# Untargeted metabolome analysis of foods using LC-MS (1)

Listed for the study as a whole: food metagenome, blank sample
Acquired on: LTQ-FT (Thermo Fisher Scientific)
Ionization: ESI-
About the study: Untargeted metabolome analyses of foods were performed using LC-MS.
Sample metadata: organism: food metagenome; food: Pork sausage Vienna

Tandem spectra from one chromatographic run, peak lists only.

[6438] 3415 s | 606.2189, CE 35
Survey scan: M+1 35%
strong (>30%): 300.1990
medium (5-30%): 587.8882 583.6907 569.9851 562.5108 516.0363 588.4922 575.2974 488.1829 545.6915
weak (<5%): 350.2186 546.5234 392.0778 448.3148 512.7364 543.0825 271.1106 534.7946 543.9792 366.1537 347.4163 484.0357 328.3740 470.9688 560.3414 538.4152 456.4515 523.0359

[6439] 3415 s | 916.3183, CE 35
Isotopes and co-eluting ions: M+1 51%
strong (>30%): 818.8837 899.0406 873.2159 758.0569 679.4242
medium (5-30%): 900.6905 643.3538 852.8072 870.7139 664.4468 878.6319 749.0629 887.9963 609.3954
weak (<5%): 788.1858

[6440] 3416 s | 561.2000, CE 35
strong (>30%): 508.4144
medium (5-30%): 509.3420 543.4756 525.3116 510.5095 399.4714 521.2799 514.9815
weak (<5%): 421.7930 445.2543 538.1790 471.4130 551.9241 542.4989 517.2684 413.6943 523.2878 489.2443 488.0982 511.1103 529.3768 451.3459 430.9368 291.2921 528.4657 337.1574

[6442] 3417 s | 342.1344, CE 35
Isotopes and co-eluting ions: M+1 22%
strong (>30%): 327.1286
medium (5-30%): 178.0303
weak (<5%): 328.2722 149.0004 192.0804 190.1448 135.0219 177.0261 176.0948 283.0070 324.1935 284.2033 134.0925 323.2336

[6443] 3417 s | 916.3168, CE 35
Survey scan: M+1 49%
strong (>30%): 859.1548 786.4962 761.0955 306.2309 829.7935
medium (5-30%): 878.7997 563.6653 898.6111 438.0707 764.1650 821.3130 904.5590 801.1464 873.5449 834.3356

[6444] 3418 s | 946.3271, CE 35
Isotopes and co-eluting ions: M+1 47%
strong (>30%): 928.1591 873.3170 880.0705 901.9651 639.3678 753.7216 655.0854
medium (5-30%): 674.0762 306.3008 717.3290 822.8406 699.4890

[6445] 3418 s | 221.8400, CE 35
strong (>30%): 203.7763 202.9462
medium (5-30%): 177.0939 204.7633 149.0489 178.1072 185.8358 111.0773 201.1844
weak (<5%): 137.9644 184.8878 134.9222 174.8948 153.0492 160.0413 101.0106 140.0501 160.8052 183.2128 109.0287 163.0304 192.1319 106.9868 139.0333 131.1345

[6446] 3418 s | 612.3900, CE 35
strong (>30%): 508.3392
medium (5-30%): 610.8593 595.5445 593.7728
weak (<5%): 569.3575 324.0421 568.3849 566.3652 565.6380 580.6766 474.3751 480.9180 566.9681 590.0472 389.1407 467.0181 461.2289 344.9727 598.4460 468.0593 414.1719 478.3337 575.9738 548.0021 545.1509 394.3898 506.4750 520.3084

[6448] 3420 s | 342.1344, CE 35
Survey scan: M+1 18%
strong (>30%): 327.1799
weak (<5%): 178.0813 328.1068 148.9287 192.1548 298.2031

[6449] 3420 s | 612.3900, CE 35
strong (>30%): 508.4208
medium (5-30%): 576.3530 565.8413 527.3411 594.1902 474.1483 326.2476
weak (<5%): 598.2435 566.6072 473.0565 481.1776 568.3863 540.5500 595.1087 474.9250 495.4497 534.2504 590.8195 516.0501 471.9827 429.2307 449.4200 574.0830 527.9595 324.0012 486.2047 408.0936 460.5301

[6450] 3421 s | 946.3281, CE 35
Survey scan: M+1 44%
strong (>30%): 927.6336 932.1396 871.5506 929.4758 902.1902 910.0074 585.3457 305.9600 602.0390
medium (5-30%): 777.0035 364.2558 652.0613 599.2160

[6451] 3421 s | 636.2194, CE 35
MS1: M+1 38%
strong (>30%): 574.2285
medium (5-30%): 618.0365 462.2802 589.9171 600.1153 474.2056
weak (<5%): 285.0599 535.9253 518.1989 599.4224 538.1517 434.3204 601.4055 508.0150 516.3934 576.2650 622.7015 260.0689 530.3531
